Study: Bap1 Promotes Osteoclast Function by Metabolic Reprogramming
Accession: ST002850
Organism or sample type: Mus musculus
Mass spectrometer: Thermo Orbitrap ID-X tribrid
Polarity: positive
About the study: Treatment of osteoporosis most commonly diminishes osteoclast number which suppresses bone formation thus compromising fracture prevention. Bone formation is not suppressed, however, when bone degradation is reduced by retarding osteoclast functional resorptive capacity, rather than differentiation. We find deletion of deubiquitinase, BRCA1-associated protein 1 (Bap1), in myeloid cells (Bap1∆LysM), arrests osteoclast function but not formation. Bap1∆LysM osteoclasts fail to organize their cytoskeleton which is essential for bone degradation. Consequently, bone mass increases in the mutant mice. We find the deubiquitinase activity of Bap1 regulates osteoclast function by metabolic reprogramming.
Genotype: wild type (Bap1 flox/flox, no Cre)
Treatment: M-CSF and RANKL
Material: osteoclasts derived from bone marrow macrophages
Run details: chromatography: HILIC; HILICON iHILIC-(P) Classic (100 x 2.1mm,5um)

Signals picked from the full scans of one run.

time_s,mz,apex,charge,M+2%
118,137.082,3.0e4,-,-
118,218.114,3.0e4,-,-
118,572.304,2.9e4,-,-
118,438.198,2.0e4,-,-
118,140.082,1.8e4,-,-
118,127.039,1.7e4,-,-
118,594.325,1.7e4,-,-
118,366.166,1.7e4,-,-
118,674.905,1.5e4,-,-
118,74.097,1.2e4,-,-
120,599.261,9.6e4,-,-
120,337.151,9.3e4,-,-
120,303.071,6.1e4,-,-
120,561.267,5.5e4,-,-
120,393.179,5.0e4,-,-
120,459.256,4.2e4,-,-
120,383.204,4.0e4,-,-
120,186.087,3.8e4,-,-
120,475.251,3.0e4,-,-
120,483.256,2.4e4,-,-
120,352.124,1.9e4,-,-
120,488.272,1.8e4,-,-
120,591.278,1.7e4,-,-
120,248.124,1.6e4,-,-
120,433.211,1.6e4,-,-
120,505.262,1.5e4,-,-
121,269.124,1.0e5,-,-
121,141.066,7.9e4,-,-
121,255.145,7.2e4,-,-
121,148.060,5.1e4,-,-
121,549.303,3.5e4,-,-
121,452.250,3.1e4,-,-
121,325.122,3.0e4,-,-
121,580.273,2.5e4,-,-
121,172.116,2.5e4,-,-
121,472.240,2.1e4,-,-
121,684.338,2.0e4,-,-
121,312.363,1.9e4,-,-
121,611.315,1.8e4,-,-
121,185.092,1.6e4,-,-
121,614.315,1.6e4,-,-
121,258.170,1.6e4,-,-
121,349.154,1.6e4,-,-
123,413.214,5.1e4,-,-
123,260.124,5.0e4,-,-
123,194.048,4.8e4,-,-
123,581.855,4.4e4,-,-
123,151.098,3.5e4,-,-
123,375.207,2.7e4,-,-
123,318.191,2.0e4,-,-
123,274.165,1.4e4,-,-
123,565.262,1.4e4,-,-
123,665.361,1.3e4,-,-
125,252.109,1.5e5,1,-
125,194.085,4.4e4,-,-
125,190.107,3.2e4,-,-
125,600.264,2.6e4,-,-
125,599.323,2.3e4,-,-
125,225.098,2.2e4,-,-
125,99.044,2.1e4,-,-
125,514.371,1.9e4,-,-
125,380.228,1.2e4,-,-
125,334.113,1.2e4,-,-
127,345.177,1.9e5,1,-
127,270.315,1.4e5,1,-
127,303.166,8.3e4,-,-
127,371.192,4.2e4,-,-
127,417.180,3.1e4,-,-
127,513.267,2.9e4,-,-
127,113.071,2.7e4,-,-
127,542.293,2.2e4,-,-
127,290.160,1.7e4,-,-
127,562.270,1.6e4,-,-
127,194.118,1.5e4,-,-
127,178.123,9.5e3,-,-
128,272.186,4.4e4,-,-
128,284.331,3.9e4,-,-
128,364.154,3.8e4,-,-
128,130.050,3.8e4,-,-
128,304.212,2.2e4,-,-
128,401.312,1.5e4,-,-
128,157.097,1.4e4,-,-
128,431.225,1.2e4,-,-
128,395.192,1.2e4,-,-
130,202.180,1.5e5,1,-
130,632.415,2.3e4,-,-
130,645.411,1.6e4,-,-
130,95.086,1.5e4,-,-
132,244.264,1.1e5,1,-
132,86.096,8.9e4,-,-
132,274.140,7.0e4,-,-
132,446.225,5.7e4,-,-
132,133.063,3.6e4,-,-
132,187.144,3.3e4,-,-
132,584.304,3.1e4,-,-
132,284.295,2.2e4,-,-
132,375.098,1.8e4,-,-
132,401.203,1.8e4,-,-
132,174.077,1.8e4,-,-
132,213.087,1.7e4,-,-
